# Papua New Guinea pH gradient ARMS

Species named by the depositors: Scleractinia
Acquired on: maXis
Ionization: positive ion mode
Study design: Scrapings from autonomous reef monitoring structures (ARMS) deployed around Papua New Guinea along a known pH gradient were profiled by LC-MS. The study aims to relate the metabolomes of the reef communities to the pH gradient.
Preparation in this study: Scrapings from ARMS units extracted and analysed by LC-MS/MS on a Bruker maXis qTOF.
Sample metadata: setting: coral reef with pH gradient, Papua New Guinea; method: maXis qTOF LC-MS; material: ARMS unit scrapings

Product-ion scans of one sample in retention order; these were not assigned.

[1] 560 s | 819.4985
819.509 → 100 | 393.298 → 29 | 158.970 → 27 | 208.249 → 17 | 517.267 → 16 | 504.232 → 16 | 430.204 → 15 | 472.909 → 15 | 486.909 → 15 | 623.417 → 15 | 480.868 → 14 | 327.187 → 14 | 452.529 → 14 | 200.962 → 13

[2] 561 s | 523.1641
224.137 → 100 | 209.113 → 35 | 225.141 → 16 | 210.115 → 13 | 242.149 → 13 | 179.098 → 12 | 256.123 → 10 | 288.080 → 9 | 113.020 → 7 | 243.151 → 7 | 168.074 → 6 | 521.303 → 6 | 301.149 → 6 | 289.081 → 6

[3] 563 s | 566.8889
226.951 → 100 | 158.963 → 34 | 227.958 → 8 | 153.128 → 7 | 90.978 → 7 | 132.100 → 7 | 122.099 → 7 | 286.215 → 7 | 565.317 → 7 | 272.912 → 7 | 197.131 → 6 | 217.155 → 6 | 156.095 → 6 | 338.265 → 6

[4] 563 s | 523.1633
224.138 → 100 | 209.112 → 41 | 362.933 → 19 | 282.323 → 19 | 158.963 → 18 | 403.303 → 18 | 113.034 → 17 | 411.219 → 17 | 123.045 → 17 | 245.070 → 17 | 256.115 → 17 | 485.374 → 17 | 225.142 → 17 | 411.046 → 16

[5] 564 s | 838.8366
430.918 → 100 | 362.928 → 87 | 226.951 → 45 | 498.911 → 43 | 566.890 → 33 | 770.492 → 30 | 431.916 → 27 | 769.496 → 21 | 158.961 → 19 | 228.945 → 14 | 363.928 → 14 | 294.940 → 14 | 702.852 → 13 | 432.930 → 12

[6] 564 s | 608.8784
200.952 → 100 | 336.920 → 19 | 226.950 → 16 | 343.213 → 12 | 269.959 → 11 | 107.088 → 11 | 237.110 → 10 | 297.250 → 10 | 378.917 → 10 | 606.405 → 10 | 171.119 → 10 | 315.191 → 9 | 270.990 → 9 | 242.942 → 9

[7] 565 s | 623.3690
623.371 → 100 | 200.951 → 48 | 353.210 → 32 | 349.178 → 30 | 404.912 → 24 | 216.915 → 22 | 218.920 → 21 | 354.205 → 20 | 336.927 → 19 | 437.063 → 17 | 170.104 → 16 | 129.068 → 15 | 362.938 → 15 | 485.308 → 15

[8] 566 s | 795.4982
795.507 → 100 | 226.952 → 37 | 491.292 → 20 | 702.823 → 17 | 667.846 → 17 | 145.962 → 16 | 455.252 → 16 | 380.183 → 15 | 379.188 → 15 | 394.309 → 14 | 242.919 → 14 | 378.931 → 14 | 556.893 → 14 | 725.422 → 14

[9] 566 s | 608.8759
200.952 → 100 | 336.923 → 30 | 226.950 → 22 | 265.957 → 21 | 606.441 → 17 | 293.156 → 17 | 606.395 → 15 | 406.383 → 15 | 576.387 → 14 | 185.140 → 14 | 197.074 → 13 | 199.135 → 13 | 243.953 → 13 | 594.449 → 13

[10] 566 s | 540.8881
200.950 → 100 | 158.957 → 19 | 226.958 → 17 | 135.009 → 14 | 539.295 → 12 | 484.204 → 11 | 336.927 → 11 | 476.857 → 11 | 181.084 → 10 | 295.081 → 10 | 311.147 → 10 | 201.948 → 9 | 442.238 → 9 | 476.297 → 9

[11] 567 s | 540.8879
200.950 → 100 | 158.959 → 21 | 264.942 → 15 | 270.978 → 15 | 124.903 → 14 | 264.262 → 12 | 539.335 → 12 | 268.931 → 12 | 493.292 → 12 | 226.949 → 11 | 378.916 → 11 | 340.341 → 11 | 523.348 → 10 | 269.006 → 10

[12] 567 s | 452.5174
452.517 → 100 | 243.281 → 15 | 158.962 → 14 | 242.293 → 14 | 209.083 → 13 | 392.314 → 13 | 410.189 → 13 | 184.209 → 13 | 228.266 → 13 | 299.320 → 13 | 244.263 → 12 | 375.285 → 12 | 393.287 → 12 | 235.122 → 11

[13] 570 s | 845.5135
845.513 → 100 | 226.950 → 42 | 362.925 → 26 | 336.924 → 24 | 493.151 → 21 | 264.938 → 16 | 243.939 → 13 | 430.206 → 13 | 606.927 → 12 | 495.150 → 12 | 295.945 → 12 | 453.527 → 12 | 200.947 → 11 | 175.959 → 11

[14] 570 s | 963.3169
493.153 → 100 | 495.153 → 29 | 226.951 → 28 | 494.152 → 26 | 540.897 → 16 | 295.928 → 13 | 496.150 → 13 | 258.069 → 12 | 640.861 → 12 | 961.560 → 11 | 556.866 → 11 | 294.963 → 10 | 430.933 → 10 | 242.924 → 10

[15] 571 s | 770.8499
226.950 → 100 | 362.929 → 84 | 430.917 → 42 | 498.895 → 23 | 294.930 → 19 | 431.914 → 18 | 413.275 → 17 | 566.884 → 15 | 363.922 → 14 | 135.117 → 13 | 227.959 → 13 | 158.964 → 12 | 265.960 → 12 | 361.264 → 12

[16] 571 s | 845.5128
845.519 → 100 | 226.952 → 50 | 362.924 → 39 | 543.289 → 21 | 329.235 → 20 | 368.879 → 20 | 614.292 → 19 | 722.436 → 19 | 437.862 → 18 | 438.178 → 18 | 129.990 → 17 | 266.948 → 17 | 354.905 → 17 | 200.950 → 17

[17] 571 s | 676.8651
200.950 → 100 | 226.946 → 37 | 336.928 → 24 | 201.955 → 23 | 404.916 → 13 | 610.445 → 13 | 446.882 → 12 | 247.174 → 12 | 244.923 → 11 | 158.962 → 11 | 267.963 → 11 | 185.088 → 10 | 202.959 → 10 | 265.973 → 10

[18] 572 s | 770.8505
226.952 → 100 | 362.926 → 71 | 430.915 → 46 | 158.965 → 20 | 708.549 → 19 | 294.939 → 14 | 768.568 → 13 | 317.222 → 11 | 566.885 → 9 | 363.935 → 9 | 431.917 → 9 | 498.907 → 9 | 676.847 → 9 | 364.921 → 9

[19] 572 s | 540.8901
200.950 → 100 | 242.920 → 13 | 538.798 → 12 | 197.982 → 11 | 135.005 → 11 | 158.964 → 10 | 64.084 → 10 | 201.957 → 10 | 429.174 → 9 | 226.950 → 9 | 339.228 → 9 | 217.102 → 9 | 403.236 → 8 | 429.215 → 8

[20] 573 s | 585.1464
224.137 → 100 | 209.113 → 50 | 225.142 → 34 | 288.082 → 24 | 106.950 → 18 | 521.212 → 17 | 158.962 → 16 | 336.919 → 13 | 226.153 → 12 | 256.103 → 11 | 255.094 → 11 | 583.468 → 11 | 200.858 → 10 | 335.237 → 10

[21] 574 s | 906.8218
430.914 → 100 | 362.924 → 79 | 226.953 → 49 | 771.517 → 33 | 431.917 → 24 | 498.902 → 24 | 746.450 → 19 | 255.034 → 18 | 431.957 → 18 | 677.121 → 18 | 493.092 → 17 | 158.963 → 17 | 747.211 → 16 | 567.891 → 15

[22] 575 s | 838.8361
430.915 → 100 | 226.948 → 85 | 362.926 → 60 | 771.516 → 56 | 498.899 → 49 | 431.921 → 30 | 634.886 → 26 | 158.964 → 20 | 431.973 → 17 | 497.911 → 14 | 702.847 → 14 | 519.297 → 13 | 566.890 → 13 | 227.967 → 12

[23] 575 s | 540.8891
200.952 → 100 | 226.951 → 19 | 158.962 → 16 | 214.135 → 13 | 283.173 → 13 | 174.956 → 12 | 287.088 → 12 | 159.968 → 11 | 107.094 → 11 | 268.313 → 11 | 497.489 → 11 | 538.381 → 10 | 264.262 → 10 | 340.357 → 10

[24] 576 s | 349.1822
349.184 → 100 | 177.031 → 20 | 234.117 → 16 | 105.069 → 14 | 289.179 → 13 | 312.025 → 13 | 332.142 → 13 | 216.047 → 13 | 347.224 → 12 | 200.063 → 11 | 230.141 → 10

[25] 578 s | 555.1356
224.136 → 100 | 209.113 → 35 | 256.128 → 24 | 225.140 → 16 | 113.023 → 15 | 255.102 → 11 | 226.954 → 10 | 195.100 → 10 | 216.926 → 9 | 242.146 → 8 | 288.080 → 8 | 200.952 → 8 | 258.071 → 8 | 165.124 → 8

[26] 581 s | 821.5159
821.517 → 100 | 226.950 → 55 | 702.873 → 29 | 817.538 → 21 | 519.299 → 18 | 754.561 → 17 | 158.957 → 17 | 430.915 → 17 | 468.554 → 17 | 485.861 → 17 | 362.917 → 16 | 402.332 → 16 | 520.308 → 16 | 224.098 → 16

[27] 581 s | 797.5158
797.517 → 100 | 226.948 → 54 | 519.298 → 24 | 430.917 → 21 | 265.964 → 19 | 200.951 → 15 | 432.208 → 14 | 795.510 → 14 | 301.218 → 14 | 307.956 → 14 | 441.300 → 13 | 556.864 → 13 | 242.922 → 13 | 492.309 → 13

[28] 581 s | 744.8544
472.900 → 100 | 540.893 → 42 | 226.946 → 39 | 404.909 → 30 | 362.933 → 27 | 469.931 → 25 | 336.929 → 25 | 742.484 → 19 | 506.241 → 17 | 401.940 → 15 | 324.146 → 15 | 608.902 → 15 | 612.390 → 14 | 338.959 → 14

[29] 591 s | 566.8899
226.950 → 100 | 158.962 → 43 | 227.956 → 11 | 362.921 → 7 | 294.938 → 6 | 252.134 → 5 | 359.876 → 5 | 364.200 → 5 | 97.101 → 5 | 269.216 → 4 | 430.931 → 4 | 227.267 → 4 | 298.910 → 4 | 150.126 → 4

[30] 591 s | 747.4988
200.953 → 100 | 336.926 → 98 | 472.895 → 82 | 404.920 → 74 | 337.927 → 61 | 158.962 → 56 | 362.930 → 54 | 347.836 → 44 | 226.948 → 41 | 270.973 → 37 | 341.169 → 37 | 466.550 → 35 | 582.868 → 32 | 433.256 → 31

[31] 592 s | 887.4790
887.481 → 100 | 226.951 → 29 | 430.921 → 23 | 362.931 → 20 | 466.524 → 19 | 748.527 → 16 | 430.885 → 15 | 435.217 → 14 | 490.879 → 14 | 309.149 → 14 | 423.887 → 13 | 617.329 → 13 | 805.282 → 13 | 751.792 → 12

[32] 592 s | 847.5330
847.529 → 100 | 226.947 → 49 | 362.924 → 20 | 404.915 → 16 | 835.043 → 16 | 158.961 → 13 | 200.948 → 13 | 420.913 → 13 | 227.950 → 12 | 438.858 → 12 | 734.825 → 12 | 422.871 → 12 | 393.306 → 12 | 650.878 → 12

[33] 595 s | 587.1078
224.135 → 100 | 288.080 → 36 | 584.464 → 31 | 226.947 → 23 | 585.458 → 14 | 200.951 → 14 | 209.111 → 13 | 225.140 → 12 | 158.963 → 10 | 523.168 → 9 | 179.112 → 8 | 113.023 → 8 | 459.219 → 6 | 134.997 → 5

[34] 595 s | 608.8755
200.951 → 100 | 336.925 → 53 | 226.949 → 40 | 158.959 → 34 | 265.956 → 28 | 180.891 → 14 | 362.916 → 12 | 339.288 → 11 | 195.116 → 11 | 272.179 → 10 | 201.954 → 10 | 337.929 → 10 | 90.978 → 10 | 189.133 → 10

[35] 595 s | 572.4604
572.463 → 100 | 226.949 → 30 | 378.914 → 29 | 371.159 → 28 | 500.363 → 20 | 164.023 → 20 | 216.936 → 19 | 371.278 → 18 | 541.329 → 18 | 199.154 → 16 | 302.285 → 15 | 435.336 → 15 | 360.040 → 14 | 570.124 → 14

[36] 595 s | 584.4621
224.136 → 100 | 584.462 → 74 | 226.950 → 44 | 288.079 → 24 | 351.243 → 20 | 158.964 → 15 | 265.964 → 12 | 200.949 → 11 | 245.060 → 11 | 209.149 → 11 | 256.121 → 11 | 209.113 → 11 | 362.932 → 10 | 289.073 → 9

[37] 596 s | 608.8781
336.923 → 100 | 200.948 → 58 | 226.950 → 34 | 404.916 → 30 | 265.966 → 27 | 158.960 → 24 | 447.891 → 20 | 173.077 → 18 | 268.939 → 15 | 409.301 → 13 | 200.978 → 13 | 472.902 → 12 | 488.360 → 12 | 319.246 → 12

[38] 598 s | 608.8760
200.950 → 100 | 226.948 → 35 | 336.921 → 31 | 129.986 → 20 | 393.903 → 13 | 270.969 → 12 | 448.884 → 12 | 201.949 → 12 | 265.962 → 12 | 310.925 → 11 | 266.959 → 11 | 446.905 → 11 | 571.438 → 11 | 158.964 → 10

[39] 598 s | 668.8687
226.946 → 100 | 158.964 → 38 | 362.923 → 31 | 592.810 → 19 | 459.449 → 18 | 352.930 → 15 | 200.947 → 14 | 465.213 → 14 | 604.448 → 14 | 242.923 → 14 | 605.417 → 14 | 294.932 → 13 | 614.362 → 13 | 535.448 → 13

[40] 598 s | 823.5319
226.950 → 100 | 265.952 → 41 | 227.954 → 38 | 430.903 → 35 | 362.924 → 31 | 566.874 → 31 | 295.937 → 30 | 744.842 → 27 | 308.181 → 25 | 378.897 → 24 | 486.384 → 23 | 347.236 → 23 | 455.325 → 23 | 735.770 → 23

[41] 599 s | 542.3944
542.395 → 100 | 200.950 → 71 | 226.948 → 23 | 300.279 → 10 | 419.253 → 10 | 471.380 → 9 | 430.235 → 9 | 132.986 → 8 | 252.877 → 8 | 265.961 → 8 | 301.291 → 8 | 398.354 → 8 | 336.932 → 8 | 114.984 → 7

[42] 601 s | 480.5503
480.550 → 100 | 242.289 → 4 | 140.958 → 4 | 411.239 → 4 | 129.988 → 4 | 173.024 → 4 | 304.161 → 4 | 226.251 → 4 | 193.079 → 4 | 280.950 → 3 | 345.131 → 3 | 200.951 → 3 | 478.318 → 3 | 230.927 → 3

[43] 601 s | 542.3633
542.363 → 100 | 200.950 → 22 | 227.106 → 18 | 430.236 → 16 | 431.238 → 11 | 226.944 → 5 | 338.244 → 5 | 295.236 → 4 | 270.108 → 4 | 182.899 → 4 | 228.109 → 3 | 282.276 → 3 | 227.873 → 3 | 302.175 → 3

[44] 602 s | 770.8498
226.949 → 100 | 362.924 → 90 | 430.914 → 50 | 498.893 → 23 | 158.963 → 15 | 294.938 → 14 | 363.924 → 12 | 227.964 → 11 | 249.114 → 11 | 311.254 → 11 | 566.881 → 11 | 264.841 → 10 | 498.984 → 10 | 566.912 → 9

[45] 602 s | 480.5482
480.551 → 100 | 242.281 → 14 | 173.022 → 13 | 426.261 → 6 | 301.203 → 5 | 158.967 → 5 | 174.947 → 5 | 215.032 → 5 | 435.058 → 5 | 293.199 → 4 | 123.940 → 4 | 377.250 → 4 | 424.742 → 4 | 226.942 → 3

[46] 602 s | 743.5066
743.509 → 100 | 336.926 → 31 | 200.949 → 28 | 226.947 → 25 | 741.540 → 25 | 404.919 → 25 | 158.964 → 14 | 265.962 → 13 | 362.923 → 10 | 541.695 → 9 | 401.940 → 8 | 243.940 → 8 | 337.940 → 8 | 406.999 → 8

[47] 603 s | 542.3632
542.364 → 100 | 227.106 → 57 | 200.951 → 22 | 338.246 → 12 | 295.236 → 10 | 430.236 → 10 | 228.106 → 8 | 226.949 → 8 | 270.110 → 7 | 229.101 → 6 | 296.239 → 6 | 339.246 → 6 | 431.242 → 3 | 245.121 → 2

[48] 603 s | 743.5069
743.509 → 100 | 404.913 → 86 | 336.926 → 82 | 265.959 → 50 | 200.950 → 47 | 158.963 → 36 | 226.951 → 35 | 741.545 → 21 | 651.889 → 20 | 400.908 → 19 | 540.904 → 19 | 129.985 → 17 | 650.874 → 17 | 352.909 → 17

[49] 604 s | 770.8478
226.950 → 100 | 362.925 → 57 | 294.938 → 26 | 430.911 → 24 | 498.904 → 9 | 227.957 → 9 | 363.928 → 8 | 158.958 → 8 | 228.962 → 8 | 431.922 → 7 | 364.947 → 7 | 249.159 → 7 | 284.893 → 7 | 523.334 → 6

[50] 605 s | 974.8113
566.888 → 100 | 498.897 → 69 | 430.913 → 45 | 634.867 → 37 | 431.913 → 23 | 362.927 → 20 | 158.962 → 20 | 703.853 → 17 | 702.864 → 16 | 567.894 → 15 | 773.523 → 14 | 556.412 → 14 | 773.485 → 14 | 226.952 → 13

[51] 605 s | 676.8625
336.925 → 100 | 472.906 → 61 | 200.950 → 47 | 404.910 → 35 | 226.949 → 34 | 430.924 → 29 | 265.960 → 22 | 378.902 → 17 | 540.889 → 17 | 313.026 → 16 | 655.078 → 15 | 158.957 → 14 | 266.962 → 14 | 268.941 → 13

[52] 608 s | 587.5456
587.553 → 100 | 226.951 → 12 | 200.948 → 12 | 265.956 → 10 | 158.964 → 9 | 404.924 → 8 | 219.920 → 7 | 585.405 → 7 | 125.093 → 7 | 123.115 → 6 | 244.936 → 6 | 171.139 → 5 | 137.136 → 5 | 247.914 → 5

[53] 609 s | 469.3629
467.542 → 100 | 466.536 → 73 | 469.366 → 59 | 129.987 → 49 | 244.262 → 22 | 265.955 → 18 | 200.950 → 16 | 346.102 → 15 | 467.131 → 15 | 245.065 → 15 | 467.096 → 14 | 132.982 → 14 | 335.149 → 13 | 158.961 → 13

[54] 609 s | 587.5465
587.553 → 100 | 226.951 → 25 | 158.962 → 19 | 344.298 → 19 | 265.958 → 14 | 585.378 → 12 | 159.966 → 12 | 243.951 → 12 | 239.964 → 11 | 131.084 → 11 | 470.880 → 10 | 553.748 → 10 | 385.305 → 10 | 420.237 → 10

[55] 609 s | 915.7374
469.365 → 100 | 470.371 → 53 | 226.950 → 36 | 542.362 → 28 | 158.967 → 18 | 566.890 → 14 | 265.968 → 12 | 357.006 → 12 | 307.197 → 11 | 362.936 → 11 | 270.119 → 11 | 472.899 → 11 | 430.920 → 11 | 471.368 → 11

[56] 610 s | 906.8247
430.915 → 100 | 226.952 → 69 | 566.898 → 60 | 362.930 → 57 | 498.903 → 42 | 773.523 → 33 | 634.871 → 21 | 336.926 → 19 | 363.928 → 19 | 431.922 → 13 | 542.360 → 13 | 447.903 → 12 | 158.961 → 11 | 586.476 → 10

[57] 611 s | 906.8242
430.919 → 100 | 362.930 → 36 | 566.894 → 20 | 498.904 → 18 | 431.914 → 15 | 158.962 → 15 | 226.953 → 14 | 294.938 → 11 | 838.819 → 10 | 437.210 → 9 | 362.987 → 8 | 599.396 → 8 | 203.124 → 8 | 404.913 → 8

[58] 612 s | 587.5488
587.550 → 100 | 226.953 → 19 | 362.917 → 18 | 158.963 → 16 | 473.402 → 13 | 336.927 → 13 | 137.089 → 11 | 265.969 → 11 | 227.953 → 10 | 333.237 → 10 | 294.939 → 10 | 191.064 → 10 | 550.685 → 9 | 203.025 → 9

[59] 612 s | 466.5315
466.536 → 100 | 226.956 → 18 | 427.358 → 11 | 401.197 → 10 | 423.348 → 10 | 158.962 → 10 | 193.086 → 10 | 335.201 → 8 | 202.124 → 8 | 369.209 → 8 | 158.042 → 8 | 302.904 → 8 | 464.687 → 8 | 90.977 → 7

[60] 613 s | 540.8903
200.952 → 100 | 226.966 → 31 | 129.989 → 27 | 157.988 → 24 | 158.963 → 18 | 201.964 → 17 | 271.107 → 16 | 202.895 → 16 | 383.881 → 14 | 294.939 → 14 | 192.995 → 14 | 135.000 → 13 | 270.115 → 13 | 200.825 → 13

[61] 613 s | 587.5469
587.553 → 100 | 336.921 → 34 | 158.964 → 33 | 200.955 → 25 | 479.733 → 19 | 243.940 → 18 | 401.948 → 17 | 226.949 → 16 | 129.991 → 16 | 385.192 → 16 | 490.309 → 15 | 265.961 → 15 | 306.873 → 15 | 585.346 → 15

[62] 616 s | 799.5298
362.929 → 100 | 226.954 → 83 | 531.883 → 64 | 404.913 → 63 | 524.844 → 58 | 158.964 → 57 | 769.172 → 54 | 326.880 → 50 | 317.187 → 48 | 424.303 → 48 | 430.906 → 48 | 606.463 → 48 | 234.910 → 47 | 495.297 → 47

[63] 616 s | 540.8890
200.951 → 100 | 283.225 → 17 | 158.965 → 17 | 228.948 → 17 | 502.351 → 17 | 129.986 → 17 | 361.249 → 16 | 226.948 → 15 | 359.874 → 15 | 264.271 → 14 | 237.225 → 14 | 539.340 → 14 | 267.967 → 13 | 443.303 → 13

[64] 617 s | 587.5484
587.552 → 100 | 226.953 → 24 | 312.123 → 17 | 227.107 → 14 | 353.274 → 12 | 175.953 → 12 | 313.126 → 11 | 158.963 → 10 | 137.141 → 10 | 241.106 → 10 | 336.927 → 9 | 315.120 → 9 | 294.945 → 8 | 500.370 → 7

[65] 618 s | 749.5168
749.520 → 100 | 226.950 → 16 | 495.296 → 16 | 547.299 → 9 | 158.962 → 9 | 353.180 → 7 | 589.298 → 7 | 430.918 → 7 | 437.917 → 7 | 472.894 → 7 | 518.169 → 7 | 479.321 → 7 | 712.375 → 6 | 548.290 → 6

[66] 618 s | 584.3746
312.123 → 100 | 226.948 → 69 | 200.949 → 60 | 313.126 → 47 | 499.354 → 46 | 227.105 → 36 | 158.967 → 36 | 199.998 → 32 | 314.125 → 28 | 243.939 → 23 | 581.433 → 23 | 467.827 → 20 | 169.104 → 20 | 548.379 → 20

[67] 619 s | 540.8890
200.952 → 100 | 226.948 → 37 | 197.975 → 26 | 269.998 → 20 | 192.110 → 18 | 333.951 → 18 | 538.583 → 17 | 539.374 → 16 | 119.092 → 16 | 151.108 → 15 | 470.789 → 15 | 266.962 → 15 | 270.107 → 15 | 275.203 → 13

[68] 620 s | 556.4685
556.469 → 100 | 200.949 → 23 | 158.960 → 17 | 216.924 → 16 | 177.013 → 15 | 311.298 → 14 | 543.380 → 14 | 445.332 → 13 | 336.922 → 12 | 226.954 → 12 | 227.108 → 11 | 271.284 → 11 | 382.305 → 11 | 202.953 → 11

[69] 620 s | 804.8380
801.546 → 100 | 226.948 → 64 | 430.908 → 49 | 802.543 → 35 | 634.879 → 24 | 669.182 → 23 | 158.966 → 22 | 381.298 → 21 | 800.531 → 20 | 362.932 → 20 | 558.858 → 20 | 504.930 → 19 | 431.915 → 18 | 500.887 → 18

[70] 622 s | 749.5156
749.515 → 100 | 226.950 → 53 | 362.931 → 25 | 711.381 → 25 | 200.950 → 23 | 521.309 → 22 | 413.265 → 20 | 294.931 → 19 | 548.426 → 18 | 352.896 → 18 | 150.122 → 17 | 571.866 → 17 | 133.097 → 17 | 444.896 → 17

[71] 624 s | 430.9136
158.963 → 100 | 226.950 → 34 | 90.975 → 13 | 166.092 → 9 | 333.271 → 8 | 412.266 → 8 | 228.066 → 8 | 373.212 → 8 | 147.120 → 8 | 317.129 → 8 | 347.836 → 7 | 203.056 → 7 | 362.234 → 6 | 160.962 → 6

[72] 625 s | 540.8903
200.951 → 100 | 226.952 → 37 | 129.983 → 24 | 265.963 → 17 | 202.002 → 14 | 114.980 → 14 | 142.937 → 14 | 227.949 → 14 | 448.783 → 12 | 376.946 → 11 | 158.963 → 11 | 338.253 → 10 | 336.925 → 10 | 230.921 → 9

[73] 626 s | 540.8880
200.949 → 100 | 158.965 → 20 | 129.985 → 19 | 203.097 → 16 | 294.946 → 16 | 339.911 → 15 | 434.900 → 15 | 185.131 → 13 | 142.938 → 13 | 197.976 → 13 | 201.235 → 13 | 520.574 → 12 | 174.955 → 12 | 160.968 → 11

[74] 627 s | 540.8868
200.950 → 100 | 158.960 → 31 | 226.946 → 28 | 135.009 → 17 | 142.938 → 16 | 268.295 → 16 | 262.202 → 16 | 266.964 → 16 | 277.212 → 16 | 482.243 → 15 | 539.236 → 15 | 129.990 → 15 | 539.344 → 15 | 130.990 → 14

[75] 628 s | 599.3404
226.950 → 100 | 158.962 → 80 | 362.921 → 75 | 599.341 → 52 | 488.219 → 45 | 200.952 → 31 | 294.937 → 29 | 532.461 → 22 | 226.989 → 21 | 487.216 → 21 | 213.003 → 20 | 225.978 → 19 | 239.095 → 19 | 123.117 → 19

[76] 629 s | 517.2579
517.260 → 100 | 200.951 → 29 | 487.243 → 18 | 515.239 → 14 | 158.962 → 12 | 269.137 → 12 | 243.929 → 12 | 280.156 → 12 | 108.951 → 11 | 226.953 → 11 | 515.405 → 9 | 264.922 → 9 | 515.342 → 9 | 411.311 → 9

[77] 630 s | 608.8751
200.951 → 100 | 226.948 → 42 | 164.918 → 19 | 265.960 → 15 | 542.383 → 14 | 336.923 → 13 | 249.148 → 12 | 159.965 → 11 | 201.955 → 11 | 494.569 → 11 | 404.918 → 11 | 576.340 → 11 | 539.842 → 9 | 314.901 → 9

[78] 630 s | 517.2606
158.960 → 100 | 517.259 → 51 | 242.921 → 33 | 501.284 → 20 | 107.967 → 19 | 200.950 → 17 | 257.849 → 17 | 128.952 → 16 | 500.246 → 15 | 315.130 → 14 | 317.201 → 14 | 304.986 → 14 | 197.967 → 13 | 236.160 → 13

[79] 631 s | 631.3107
194.126 → 100 | 631.314 → 92 | 226.950 → 81 | 240.115 → 55 | 225.090 → 48 | 179.101 → 41 | 285.113 → 33 | 396.232 → 26 | 367.186 → 26 | 195.131 → 24 | 158.963 → 20 | 226.098 → 17 | 243.105 → 13 | 519.190 → 13

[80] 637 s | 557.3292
209.112 → 100 | 557.329 → 72 | 227.124 → 42 | 226.950 → 40 | 322.254 → 34 | 158.961 → 30 | 293.205 → 30 | 445.205 → 27 | 216.925 → 26 | 210.119 → 23 | 211.128 → 20 | 225.091 → 17 | 180.112 → 15 | 265.172 → 11

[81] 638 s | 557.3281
209.113 → 100 | 557.329 → 57 | 445.203 → 33 | 210.118 → 29 | 293.204 → 18 | 225.089 → 15 | 158.963 → 13 | 218.917 → 10 | 211.129 → 10 | 181.113 → 10 | 322.246 → 10 | 226.952 → 9 | 446.208 → 9 | 265.176 → 9

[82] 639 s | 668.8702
226.947 → 100 | 362.932 → 41 | 430.919 → 37 | 158.962 → 27 | 498.895 → 21 | 357.166 → 16 | 356.143 → 15 | 363.930 → 15 | 427.245 → 15 | 472.901 → 15 | 402.240 → 13 | 453.245 → 13 | 294.937 → 13 | 438.199 → 13

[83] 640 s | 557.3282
209.112 → 100 | 210.115 → 23 | 557.324 → 22 | 158.961 → 21 | 226.949 → 19 | 180.108 → 18 | 445.211 → 16 | 555.402 → 16 | 161.130 → 14 | 218.917 → 12 | 336.266 → 11 | 265.959 → 10 | 287.117 → 10 | 305.239 → 10

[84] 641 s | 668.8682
226.947 → 100 | 158.962 → 53 | 362.923 → 40 | 634.861 → 37 | 430.909 → 36 | 498.894 → 29 | 173.082 → 21 | 636.905 → 19 | 566.965 → 19 | 566.891 → 19 | 294.936 → 18 | 175.115 → 17 | 369.243 → 17 | 201.084 → 16

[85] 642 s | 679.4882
200.953 → 100 | 336.921 → 48 | 226.945 → 25 | 679.480 → 25 | 447.905 → 19 | 677.298 → 19 | 271.079 → 16 | 268.926 → 14 | 310.913 → 14 | 349.159 → 14 | 134.996 → 14 | 362.300 → 14 | 428.184 → 13 | 269.991 → 13

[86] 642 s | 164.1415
135.103 → 100 | 134.093 → 72 | 164.142 → 33 | 120.080 → 25 | 148.112 → 18 | 149.118 → 17 | 150.123 → 15 | 121.086 → 13 | 138.100 → 11 | 162.132 → 9 | 106.063 → 8 | 118.065 → 8 | 136.105 → 7 | 119.073 → 7

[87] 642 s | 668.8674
226.950 → 100 | 430.914 → 53 | 362.920 → 51 | 667.344 → 29 | 665.409 → 22 | 462.867 → 20 | 158.965 → 19 | 566.880 → 18 | 666.277 → 16 | 294.934 → 16 | 496.583 → 15 | 348.984 → 14 | 599.227 → 14 | 385.354 → 14

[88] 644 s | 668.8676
226.949 → 100 | 430.915 → 69 | 362.929 → 65 | 158.960 → 31 | 566.898 → 28 | 227.955 → 28 | 294.945 → 21 | 128.955 → 18 | 395.878 → 16 | 470.951 → 15 | 566.867 → 15 | 634.872 → 15 | 336.918 → 15 | 598.505 → 15

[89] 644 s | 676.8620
336.927 → 100 | 226.948 → 80 | 404.911 → 60 | 430.919 → 40 | 294.946 → 34 | 200.953 → 31 | 265.960 → 31 | 540.888 → 30 | 472.903 → 26 | 362.922 → 22 | 181.044 → 22 | 294.923 → 21 | 310.921 → 20 | 494.575 → 20

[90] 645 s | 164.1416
135.103 → 100 | 134.095 → 71 | 148.112 → 36 | 136.105 → 33 | 120.078 → 31 | 149.118 → 26 | 150.132 → 17 | 107.072 → 16 | 164.138 → 14 | 119.064 → 14 | 122.094 → 14 | 131.071 → 14 | 121.080 → 13 | 92.057 → 12

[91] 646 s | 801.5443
801.549 → 100 | 226.948 → 25 | 430.915 → 22 | 497.308 → 12 | 362.922 → 10 | 158.959 → 10 | 294.938 → 10 | 498.911 → 9 | 255.939 → 7 | 227.952 → 7 | 258.915 → 6 | 475.332 → 6 | 798.630 → 6 | 200.955 → 6
